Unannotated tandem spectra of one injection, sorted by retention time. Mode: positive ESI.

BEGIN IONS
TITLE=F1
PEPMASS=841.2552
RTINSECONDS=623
117.0945 3
184.0747 3
253.1019 4
677.4732 2
816.0533 3
841.2540 100
END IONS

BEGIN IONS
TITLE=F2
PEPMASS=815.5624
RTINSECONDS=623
184.0732 21
193.0806 3
196.8658 4
206.8928 3
265.0482 4
423.1643 3
647.3568 4
815.5623 100
END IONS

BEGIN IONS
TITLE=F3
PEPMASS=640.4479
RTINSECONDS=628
123.0426 3
184.8878 3
283.2628 7
284.2657 3
284.8156 4
311.2972 9
636.9492 7
637.1932 7
637.4414 7
638.6043 4
640.4456 100
END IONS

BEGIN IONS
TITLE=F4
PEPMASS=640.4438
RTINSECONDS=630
123.0411 4
163.0687 2
195.0990 3
210.0818 3
242.8466 3
283.2644 8
284.2707 3
284.8111 3
295.1606 2
311.2947 11
312.3018 5
636.9438 7
637.1772 7
637.3910 5
637.4744 2
638.6115 3
640.4452 100
END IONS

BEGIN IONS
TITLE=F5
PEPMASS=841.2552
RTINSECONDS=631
158.9641 2
184.8861 2
237.1102 3
342.7767 2
441.1991 2
841.2534 100
END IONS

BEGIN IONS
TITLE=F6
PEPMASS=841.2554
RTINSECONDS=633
197.0795 3
223.0981 2
237.1050 3
255.1226 2
841.2557 100
END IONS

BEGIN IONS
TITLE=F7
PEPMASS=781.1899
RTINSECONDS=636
223.0635 3
224.0665 2
225.0552 2
226.0419 2
268.9792 1
281.0526 2
286.0107 2
299.0663 3
300.0677 3
343.0203 2
355.0681 8
356.0726 5
357.0702 8
359.0367 1
360.0353 2
361.0275 2
371.1025 4
372.1108 2
373.0985 5
429.0857 3
431.0840 4
447.1078 2
781.1888 100
END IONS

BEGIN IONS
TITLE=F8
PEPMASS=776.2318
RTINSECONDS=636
123.0396 8
149.0442 8
167.0524 13
184.0702 7
209.0794 10
209.1174 6
223.0636 28
226.0368 5
239.0918 13
241.0959 6
267.0007 9
281.0495 33
282.0522 11
285.0104 26
286.0145 11
297.0876 12
299.0623 47
301.0547 6
341.0171 23
355.0695 100
356.0699 48
357.0670 28
359.0289 37
360.0275 22
371.1015 29
372.0999 10
373.0952 9
415.0404 15
429.0849 18
430.0950 10
431.0872 11
445.1219 8
446.1145 7
447.1179 6
503.1133 8
773.6010 6
END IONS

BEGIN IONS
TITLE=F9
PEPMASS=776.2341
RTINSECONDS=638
73.0458 12
149.0458 8
167.0535 8
184.0713 15
195.0973 7
207.0334 6
223.0651 34
225.0453 8
239.0906 7
266.9936 7
271.1143 9
281.0500 36
285.0082 19
286.0062 8
297.0809 21
299.0614 34
300.0618 15
311.1398 7
341.0186 18
342.0204 15
355.0698 100
356.0684 35
357.0664 20
358.0356 7
359.0324 39
360.0349 9
361.0305 7
371.1005 33
372.1032 11
373.0963 8
429.0883 20
430.0879 16
431.0865 17
445.1227 17
504.1075 6
773.5610 9
END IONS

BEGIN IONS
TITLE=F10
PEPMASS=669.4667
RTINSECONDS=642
121.0999 6
123.0411 5
181.0802 4
193.0823 4
195.0981 4
221.1166 6
283.2742 4
284.8148 8
302.8228 4
311.2974 9
312.2928 3
339.1467 5
669.4664 100
END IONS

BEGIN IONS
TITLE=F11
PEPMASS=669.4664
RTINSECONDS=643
123.0402 5
197.0760 5
209.0809 3
211.0952 4
251.0909 4
253.1393 5
271.1155 3
283.2646 7
284.8145 4
311.2969 12
312.3007 3
667.4131 5
667.6332 4
669.4673 100
END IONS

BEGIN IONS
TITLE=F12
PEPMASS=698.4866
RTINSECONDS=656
121.0604 5
123.0402 5
190.9019 6
209.0765 6
221.1143 4
265.0826 6
323.1494 5
351.2170 4
355.0666 4
365.1602 5
695.4313 4
695.5711 4
698.4862 100
END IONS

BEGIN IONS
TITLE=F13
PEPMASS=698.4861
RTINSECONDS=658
123.0413 6
190.9009 8
195.0976 5
209.0746 5
223.0619 5
223.0928 5
279.1932 5
329.1650 6
363.1802 7
696.3370 6
698.4857 100
END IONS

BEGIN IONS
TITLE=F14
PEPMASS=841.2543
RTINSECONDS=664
173.1547 3
197.0777 1
221.1125 1
337.1676 1
837.9558 1
841.2548 100
END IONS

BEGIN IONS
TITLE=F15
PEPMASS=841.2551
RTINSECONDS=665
115.1095 1
173.1532 2
181.0864 1
195.0992 1
214.1553 2
231.1927 1
261.1419 1
271.1121 1
781.1948 1
838.5681 1
839.4054 1
839.7344 1
841.2548 100
END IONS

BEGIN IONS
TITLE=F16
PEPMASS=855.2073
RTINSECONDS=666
107.9676 10
149.0454 7
173.1552 7
177.0875 6
214.1567 12
223.0636 7
225.0418 8
267.1190 8
298.0806 7
299.0629 15
300.0660 7
311.1422 6
325.1627 6
341.0124 7
355.0674 35
356.0762 6
357.0690 21
358.0674 12
360.0320 11
371.0988 7
373.0876 10
430.0940 11
841.2444 8
855.2074 100
END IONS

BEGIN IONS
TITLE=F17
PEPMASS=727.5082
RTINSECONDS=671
123.0402 6
123.0792 5
163.0711 6
175.0390 6
195.0611 5
255.1222 5
311.1458 5
323.1445 5
329.1615 5
357.1542 5
358.2387 5
443.2480 4
685.4355 43
686.4317 16
723.9999 9
724.2490 37
724.4984 28
724.7455 14
725.0073 9
725.2493 6
725.5038 7
725.6074 5
727.5095 100
END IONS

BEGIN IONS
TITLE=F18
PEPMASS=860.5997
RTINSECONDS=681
237.0734 4
237.1066 4
295.1508 5
300.0467 4
840.9152 21
841.2533 29
841.5932 14
841.9265 12
842.2595 4
858.1941 8
858.3706 5
860.6013 100
END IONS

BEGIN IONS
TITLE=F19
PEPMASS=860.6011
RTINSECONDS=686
365.1950 3
723.0372 3
819.0715 3
840.9224 18
841.2501 18
841.5861 16
841.9249 9
842.5892 5
857.2105 5
858.2080 3
858.6061 3
860.6005 100
END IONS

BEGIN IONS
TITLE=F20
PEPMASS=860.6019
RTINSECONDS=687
169.0835 3
295.1518 3
840.9161 15
841.2529 21
841.5886 11
841.9200 9
858.1964 4
858.6392 3
860.6032 100
END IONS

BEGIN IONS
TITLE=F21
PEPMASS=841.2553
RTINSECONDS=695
115.1140 1
173.1586 1
214.1539 1
226.9495 1
237.1094 1
243.1771 1
267.1199 1
371.2405 1
719.0046 1
837.5457 1
838.5644 1
841.2560 100
END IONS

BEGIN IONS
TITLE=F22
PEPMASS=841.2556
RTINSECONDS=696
115.1124 1
173.1510 1
214.1523 1
231.1958 1
237.1100 1
839.5723 1
841.2554 100
END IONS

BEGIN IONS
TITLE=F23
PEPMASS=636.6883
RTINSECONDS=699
80.9472 6
158.9618 6
163.0019 6
207.0971 7
209.0788 12
217.1020 5
221.0767 5
221.1167 7
223.0977 6
226.9508 9
267.1202 8
283.2627 18
293.1356 8
295.1524 9
303.2291 5
307.1579 6
309.1683 9
311.2957 8
329.1560 13
469.2377 6
521.3456 6
633.4448 11
636.6880 100
END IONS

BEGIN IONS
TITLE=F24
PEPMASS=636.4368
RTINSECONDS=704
123.0485 9
175.0341 8
184.8922 9
195.0987 11
209.0791 9
216.9244 8
217.1070 10
253.1414 9
265.1067 10
273.1103 11
283.2652 13
297.1316 10
311.2976 21
329.1570 9
335.2146 9
367.1753 7
633.3658 9
633.4541 28
634.1416 11
634.3977 8
634.4764 13
636.4360 100
END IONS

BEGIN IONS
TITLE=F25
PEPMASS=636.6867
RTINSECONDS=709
90.9772 6
153.0528 7
158.9658 9
181.0856 6
197.0764 6
216.9196 9
235.1310 9
281.1343 6
283.2658 27
297.1347 7
311.2972 22
323.1338 6
329.1583 8
349.1953 7
391.2469 5
601.3159 5
633.4543 20
634.4482 16
636.6856 100
END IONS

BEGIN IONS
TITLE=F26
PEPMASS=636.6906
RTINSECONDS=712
123.0407 6
132.9874 7
179.0676 6
181.0848 10
183.0640 6
211.0990 8
223.0945 7
226.9525 5
237.1127 9
283.2623 19
311.2982 15
317.2070 5
633.4265 9
634.4467 6
635.1476 7
636.6879 100
END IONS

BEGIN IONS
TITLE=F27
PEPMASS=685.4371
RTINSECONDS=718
683.4472 1
685.4369 100
END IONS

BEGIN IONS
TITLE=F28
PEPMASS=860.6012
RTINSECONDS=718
81.0311 3
216.9192 2
226.9515 2
725.3174 2
840.9245 17
841.2585 20
841.5950 16
841.9317 6
842.2731 2
858.5865 2
858.9858 2
860.6024 100
END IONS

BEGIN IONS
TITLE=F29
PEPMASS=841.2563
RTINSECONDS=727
115.1111 1
173.1519 1
211.0946 1
214.1543 1
226.9511 1
272.1972 1
836.0608 1
839.5821 1
841.2545 100
END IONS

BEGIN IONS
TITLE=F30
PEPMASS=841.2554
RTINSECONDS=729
115.1102 1
173.1554 1
175.0314 1
181.0829 1
214.1549 1
216.9266 1
226.9515 1
232.1966 1
243.1723 1
255.1242 1
631.4299 1
838.7534 1
839.3201 1
839.4956 1
841.2549 100
END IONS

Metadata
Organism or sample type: Homo sapiens
Instrument: maXis
Study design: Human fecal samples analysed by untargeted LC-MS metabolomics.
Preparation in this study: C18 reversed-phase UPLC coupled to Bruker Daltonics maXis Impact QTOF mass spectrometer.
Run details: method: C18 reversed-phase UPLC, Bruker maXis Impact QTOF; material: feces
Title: ONR - Human- QTOF
Tags: human, fecal
